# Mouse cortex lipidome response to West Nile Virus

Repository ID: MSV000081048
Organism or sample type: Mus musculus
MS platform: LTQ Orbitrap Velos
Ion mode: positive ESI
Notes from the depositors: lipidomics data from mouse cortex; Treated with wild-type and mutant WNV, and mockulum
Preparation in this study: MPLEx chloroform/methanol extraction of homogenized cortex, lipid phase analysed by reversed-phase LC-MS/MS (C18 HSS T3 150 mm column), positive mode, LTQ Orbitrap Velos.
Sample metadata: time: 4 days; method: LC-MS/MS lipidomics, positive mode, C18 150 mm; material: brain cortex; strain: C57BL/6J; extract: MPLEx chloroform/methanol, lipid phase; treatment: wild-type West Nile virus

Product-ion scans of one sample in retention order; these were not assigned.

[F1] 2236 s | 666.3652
621.309:100 509.184:40 565.246:13 279.114:10 335.176:9 453.121:9 271.205:8 433.153:7 223.051:5 215.143:4

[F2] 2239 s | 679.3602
661.551:100 662.773:97 594.084:83 660.653:59 635.083:56 643.553:47 620.737:46 571.133:42 608.393:41 581.505:36 619.452:35 507.197:35 479.456:35 618.336:34 309.210:34 377.348:31 633.370:31 535.456:27 341.422:26 347.211:26 465.515:22 623.460:21

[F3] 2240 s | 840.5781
207.997:100 184.073:69 341.304:23 633.579:21 655.560:20 120.966:14 510.206:6 95.085:5 509.205:4 358.064:3 709.025:3 149.955:3 465.367:3 185.074:3 213.163:3 372.397:3 775.879:3 260.181:3 114.074:3 91.053:3 417.975:3 91.050:3

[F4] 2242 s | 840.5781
822.521:100 655.531:69 753.636:53 742.639:35 633.663:32 620.509:24 207.931:22 699.573:18 606.422:13 779.685:11 804.509:9 781.617:8 681.584:8 482.361:8 782.701:7 797.574:5 556.282:5 652.754:5 796.947:5 596.359:4 341.314:4 342.150:4

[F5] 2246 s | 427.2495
269.169:100 329.080:33 261.040:31 247.024:28 287.173:25 178.947:19 427.254:18 129.073:15 409.228:5 111.071:5 382.451:3 315.234:3 141.118:3 165.100:2 411.293:2 263.033:2 410.347:2

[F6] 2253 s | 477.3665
460.383:100 459.488:50 432.304:32 392.115:14 433.404:14 223.030:13 413.319:10 235.137:10 417.211:9 448.417:9 357.213:9 419.055:9 421.275:8 212.983:8 470.814:7 416.380:7 447.247:7 195.000:7 348.260:6 239.072:5 395.336:5 323.234:5

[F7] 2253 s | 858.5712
207.997:100 673.514:34 120.966:18 651.534:15 509.203:9 184.073:7 760.424:6 771.484:6 110.021:4 487.223:2

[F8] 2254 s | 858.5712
673.561:100 771.485:54 760.610:20 509.256:17 651.586:14 207.914:11 799.533:7 840.353:5 691.644:5 770.700:4 674.292:4 402.300:3 718.406:3 500.403:3 531.369:3

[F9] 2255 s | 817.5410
481.257:100 457.258:95 719.568:36 676.365:31 759.671:28 774.682:25 754.826:24 800.587:20 797.392:19 632.575:19 511.335:18 799.769:17 771.429:17 184.050:16 591.287:15 732.342:15 785.585:13 730.467:13 532.189:12 677.962:12 724.213:12 505.473:11

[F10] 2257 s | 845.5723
219.174:100 163.111:37 346.175:13 364.184:12 184.072:7 662.484:5 217.160:3 203.144:3 470.236:3 748.032:3 383.052:3 370.104:3 343.323:2 770.037:2 528.573:2 291.142:2 239.185:2 558.822:2 231.165:2 188.906:2

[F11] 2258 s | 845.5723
688.408:100 632.304:28 470.226:14 526.294:9 660.525:8 744.530:7 219.211:6 687.544:6 576.288:5 786.503:4 828.435:3 785.567:2 704.670:2 827.495:2

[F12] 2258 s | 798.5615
615.495:100 184.073:47 146.982:16 739.490:8 474.895:4 378.333:4 779.237:3 244.000:3 260.111:3 616.589:3 369.219:3 297.063:3 220.027:3 353.125:3 253.743:3 102.879:2

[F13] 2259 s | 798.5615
739.602:100 615.633:23 738.934:13 700.293:9 184.007:8 780.419:7 544.334:6 657.645:6 711.423:5 415.100:4 781.785:4 781.116:4 465.123:3 515.261:3 755.433:3 542.320:3 690.198:3 756.645:2 414.332:2 498.218:2 721.764:2 560.204:2

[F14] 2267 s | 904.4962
207.997:100 719.489:43 120.966:27 209.001:13 697.509:9 210.002:8 817.464:7 718.484:7 110.021:5 717.482:4 737.495:3 117.069:3 91.054:3 93.070:3 488.221:2 487.221:2

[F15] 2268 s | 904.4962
719.501:100 817.568:47 718.580:17 717.532:11 697.574:10 816.602:8 806.652:8 207.970:4 720.615:3 644.494:3 737.601:3 805.685:3 886.509:2

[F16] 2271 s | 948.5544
861.428:100 510.205:31 511.207:28 509.203:16 862.425:13 532.179:9 860.417:9 531.177:5 603.917:5 551.216:5 839.453:5 530.246:4 340.205:4 810.084:4 357.109:4 507.466:4 190.209:4 213.243:4 210.956:3 688.027:3 232.869:3 99.041:3

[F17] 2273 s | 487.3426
470.308:100 469.352:81 348.321:33 404.369:18 471.285:11 208.064:8 386.274:7 431.261:4 292.358:4 206.107:4 349.400:2 233.115:2

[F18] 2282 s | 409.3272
409.326:100 391.276:24 353.119:12 297.206:3 349.246:3 392.253:3 363.353:3 337.359:3 335.054:3 365.263:2 157.047:2 354.127:2 250.273:2 367.189:2 203.186:2 205.186:2 300.276:2 293.008:1 301.257:1 324.201:1 277.180:1 338.367:1

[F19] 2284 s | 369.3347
313.293:100 351.252:69 327.058:35 295.300:27 123.070:19 277.279:16 97.102:13 109.044:12 137.041:11 95.098:10 81.062:7 125.136:7 323.265:7 333.317:7 281.083:7 352.206:7 324.387:6 139.182:6 151.063:5 207.075:5 257.282:5 179.064:5

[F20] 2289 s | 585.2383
568.085:100 211.109:23 339.909:17 566.358:3 568.812:3

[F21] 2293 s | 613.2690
569.410:100 481.252:92 541.493:70 400.844:67 526.285:47 459.382:34 595.866:31 396.373:23 334.254:19

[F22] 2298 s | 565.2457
509.148:100 535.233:10 453.132:5 363.171:5 547.461:4 548.435:3 505.385:2 397.162:2 321.016:2

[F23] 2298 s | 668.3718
623.314:100 567.252:21 511.191:14 622.307:11 510.190:9 296.104:4 472.306:4 236.147:4 241.972:4 136.950:4 277.830:3 391.379:3 463.708:3 155.025:3 256.092:3 353.121:3 522.638:3 593.799:3

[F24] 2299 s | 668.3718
623.430:100 622.375:15 624.264:6 483.400:5 583.577:5 570.497:4 488.523:4 650.866:3 651.679:2 625.280:2 576.432:2 649.922:2

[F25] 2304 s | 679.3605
662.592:100 661.405:71 548.295:32 551.579:25 615.794:22 395.394:21 335.404:21 649.508:19 634.320:18 361.154:17 547.364:17 251.067:17 436.326:17 215.098:17 643.388:16 307.275:16 405.052:16 528.454:15 504.289:15 647.853:15 252.278:15 347.285:14

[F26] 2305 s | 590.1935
573.430:100 571.589:46 572.435:33 545.605:12 532.298:10 527.525:8 544.749:8 505.042:8 307.243:7 529.352:7 558.595:7 526.512:6 581.821:6 530.492:6 554.602:5 440.311:4 548.396:4 490.381:4 491.374:4 401.384:4 580.365:4 516.500:4

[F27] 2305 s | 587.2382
570.191:100 569.489:48 211.084:19 341.984:10 568.524:7 339.904:6 213.141:5 212.105:5 341.067:5 502.064:3

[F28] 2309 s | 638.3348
582.245:100 526.182:48 525.174:12 393.082:12 337.022:10 394.091:10 581.237:8 128.954:6 630.540:6 587.661:5 451.095:5 265.317:5 263.097:5 125.911:5 125.101:5 99.089:5 133.083:5 120.041:5 90.914:4

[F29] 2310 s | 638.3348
582.259:100 581.264:21 621.483:4 583.193:4 607.507:3 609.978:3 526.153:2 597.125:2 476.007:2 492.405:2 593.400:2

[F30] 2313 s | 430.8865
98.984:100 208.953:32 210.950:17 414.292:16 348.245:15 206.073:8 320.919:6 318.922:3 170.096:3

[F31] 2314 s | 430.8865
320.902:100 318.874:42 414.250:36 348.213:18 208.889:10 206.016:6 210.984:6 311.385:6 413.316:4 343.016:4 170.109:3 412.497:2

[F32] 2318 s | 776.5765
758.609:100 184.043:12 392.307:5 733.743:4 678.735:4 759.524:4 492.343:2

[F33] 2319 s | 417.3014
400.284:100 334.227:48 206.009:24 170.061:9 212.214:3 278.249:3 401.382:3 214.222:2

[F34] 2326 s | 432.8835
98.984:100 350.241:43 416.289:41 415.295:38 349.248:36 210.950:29 208.952:23 208.070:21 206.072:15 207.076:12 170.096:10 348.245:7 292.299:7 320.918:5 293.302:4 322.916:4 212.946:4 226.252:3 171.099:3

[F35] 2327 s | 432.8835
416.313:100 415.322:80 320.902:76 322.930:66 350.233:44 349.232:39 208.027:18 170.037:14 207.091:12 348.258:10 210.918:10 206.069:9 318.991:9 208.887:6 228.236:6 171.175:5 292.317:4 226.268:3 414.231:3

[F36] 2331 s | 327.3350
251.006:100 309.226:18 281.236:16 175.033:9 268.321:6 271.196:6 283.109:5 310.146:5 267.250:4 263.232:4 293.236:4 239.211:3 125.086:2 253.138:2

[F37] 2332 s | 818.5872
633.729:100 800.525:86 775.590:73 675.485:31 677.474:29 731.668:21 730.984:20 695.505:18 784.634:16 184.004:15 786.604:14 754.644:13 603.567:10 797.719:10 759.342:10 729.483:9 458.377:9 380.219:8 809.563:8 756.826:8 733.564:8 360.289:8

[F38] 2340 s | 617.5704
617.577:100 559.551:57 574.244:9 575.264:8 600.489:8 599.507:8 485.089:8 489.355:7 532.037:6 334.303:6 471.486:6 555.495:6 582.108:5 254.946:5 418.458:5 412.474:5 376.181:5 543.394:5 402.289:5 361.204:5 497.441:4 446.224:4

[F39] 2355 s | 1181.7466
1094.635:100 861.573:66 1095.506:64 1136.935:61 924.564:55 1096.450:53 868.586:53 1108.168:50 1175.006:45 1065.431:40 877.157:38 830.228:31 917.978:29 1037.609:26 1163.741:24 1046.494:21 1014.959:13 498.241:9

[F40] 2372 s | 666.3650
621.309:100 509.184:39 565.246:12 335.176:10 279.114:9 453.122:9 271.205:8 223.051:5 433.152:5 215.141:3

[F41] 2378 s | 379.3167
379.313:100 361.309:23 260.303:6 313.387:5 319.223:5 362.107:4 279.232:3 287.340:3 293.807:3 255.097:3 363.279:3 334.975:2 190.158:2 205.064:2 239.062:1 282.286:1 178.858:1 175.135:1 315.220:1 290.188:1 318.229:1 184.889:1

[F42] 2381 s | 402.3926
384.296:100 357.274:48 385.131:35 366.349:26 285.246:17 284.203:15 359.316:13 316.984:12 339.220:11 179.086:10 368.026:10 258.775:9 329.314:8 290.217:8 376.064:7 123.042:7 338.100:6 310.293:6 118.063:6 358.390:6 328.294:6 185.208:6

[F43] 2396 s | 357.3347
268.979:100 339.278:24 270.058:19 268.034:16 266.994:9 340.189:8 115.002:7 245.148:6 133.118:6 286.983:6 211.245:5 341.936:5 265.259:5 341.063:4 285.283:3 202.852:2 285.900:2 207.179:2

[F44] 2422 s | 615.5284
597.579:100 598.544:43 573.145:32 357.991:18 529.994:18 412.125:18 581.490:17 469.248:16 517.516:16 595.146:15 555.532:15 357.079:15 459.478:14 483.339:13 275.779:12 283.109:12 542.832:12 393.380:11 446.495:11 404.276:11 557.345:10 326.950:10

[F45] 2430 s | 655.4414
638.264:100 637.369:62 570.065:61 597.257:53 454.271:40 633.398:40 649.385:36 599.321:34 595.376:31 581.487:29 579.567:24 535.578:24 203.083:23 483.010:20 351.275:20 465.251:19 639.110:18 523.270:18 511.355:15 341.420:15 568.448:15 373.242:14

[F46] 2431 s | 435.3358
322.890:100 324.968:39 320.954:38 417.379:15 210.943:14 323.887:10 277.142:9 127.028:8 295.211:8 142.117:7 321.980:7 290.128:7 291.170:6 276.157:5 350.952:4 212.973:4 141.102:4 99.068:4 390.387:4 128.128:4 275.258:4 171.117:3

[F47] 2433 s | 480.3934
480.399:100 174.148:18 128.954:13 473.338:5 124.012:5 359.656:5 446.676:5 108.074:4 184.990:4 309.299:4

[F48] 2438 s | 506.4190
488.393:100 489.327:94 461.356:76 443.317:29 421.370:20 155.166:20 460.684:17 419.171:14 497.864:13 478.522:12 289.188:12 434.437:12 463.688:11 137.053:10 195.158:10 422.107:10 366.243:9 425.248:8 371.972:8 339.136:8 462.365:7 292.978:7

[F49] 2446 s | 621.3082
433.153:100 621.303:79 223.051:37 271.205:36 147.116:35 279.114:29 415.179:26 377.090:23 215.143:22 244.997:19 509.184:19 453.121:16 225.067:16 239.082:16 321.028:14 229.098:13 335.176:11 159.080:10 295.108:8 397.062:7 213.163:7 243.174:6

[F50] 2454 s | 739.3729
641.615:100 598.530:94 597.526:69 693.792:67 694.477:59 721.801:39 657.355:37 720.528:34 679.465:29 640.504:28 651.550:27 370.015:26 681.623:24 375.249:23 184.039:22 255.310:21 722.577:20 376.348:20 619.748:18 439.735:18 710.266:16 728.364:15

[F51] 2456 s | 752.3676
653.578:100 184.038:69 734.549:54 733.509:48 654.605:34 473.434:18 610.490:18 413.365:18 735.451:18 611.650:16 631.764:11 649.726:10 503.106:10 693.770:9 689.744:9 457.341:8 299.252:8 722.708:7 559.946:7 607.427:7 481.835:7 707.602:7

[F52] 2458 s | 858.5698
207.997:100 673.515:34 120.966:18 651.532:16 771.483:6 184.073:5 110.021:4 443.254:3 487.223:2 691.530:2

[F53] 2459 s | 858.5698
673.510:100 771.587:54 651.588:19 760.604:12 207.979:11 840.500:3

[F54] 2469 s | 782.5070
219.174:100 260.164:48 346.175:32 184.073:25 303.169:22

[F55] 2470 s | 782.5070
564.332:100 260.102:41 346.219:40 303.181:8 723.594:8 219.196:6 641.634:4 184.068:4 563.276:3 244.117:3 599.590:2

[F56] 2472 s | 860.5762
207.997:100 120.966:23 675.519:22 653.539:15 773.504:13 509.207:11 184.073:9 511.224:9 510.211:8 470.508:6 471.701:6 142.882:6 666.791:5 562.716:5 237.061:5 225.960:5 178.942:5 457.877:5 669.674:5

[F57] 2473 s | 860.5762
675.583:100 773.549:53 674.509:16 653.628:14 762.593:13 842.543:9 673.557:9 817.988:8 642.353:7 775.498:6 774.661:5 207.924:5 719.536:4 800.731:4 511.444:4 804.440:4 830.562:4 843.702:4 510.405:3 802.526:3 676.635:3 652.388:3

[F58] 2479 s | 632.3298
614.175:100 547.170:98 574.064:92 447.308:73 615.661:69 622.899:67 576.215:57 614.785:51 163.114:50 607.081:47 589.470:45 349.206:41 557.571:40 487.466:35 467.178:35 562.223:33 572.531:33 350.709:29 569.618:27 284.320:26 527.303:26 531.323:22

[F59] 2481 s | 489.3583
472.352:100 471.397:60 350.367:33 406.296:22 473.359:15 388.286:8 208.025:7 206.044:5 351.370:3 407.298:2

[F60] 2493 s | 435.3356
98.984:100 210.950:21 154.122:14 171.149:14 208.952:6 212.947:6

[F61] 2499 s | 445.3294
445.334:100 428.307:37 362.259:28 149.023:28 206.073:17 359.027:6 154.042:5 170.096:5 341.017:5 306.313:4 128.953:3 220.085:3 139.146:3 319.704:2 427.885:2 342.924:2 170.814:2 121.977:2 224.062:2 202.811:2 146.961:2 315.250:1

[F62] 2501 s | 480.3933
480.400:100 174.148:14 149.023:4 128.953:4 312.152:3 444.363:3 145.165:3 299.672:3 109.101:2 202.834:2 134.068:2 183.107:2 152.985:2 219.256:2

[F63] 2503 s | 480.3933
435.292:100 434.412:21 480.400:16 462.516:10 463.455:3 339.370:3
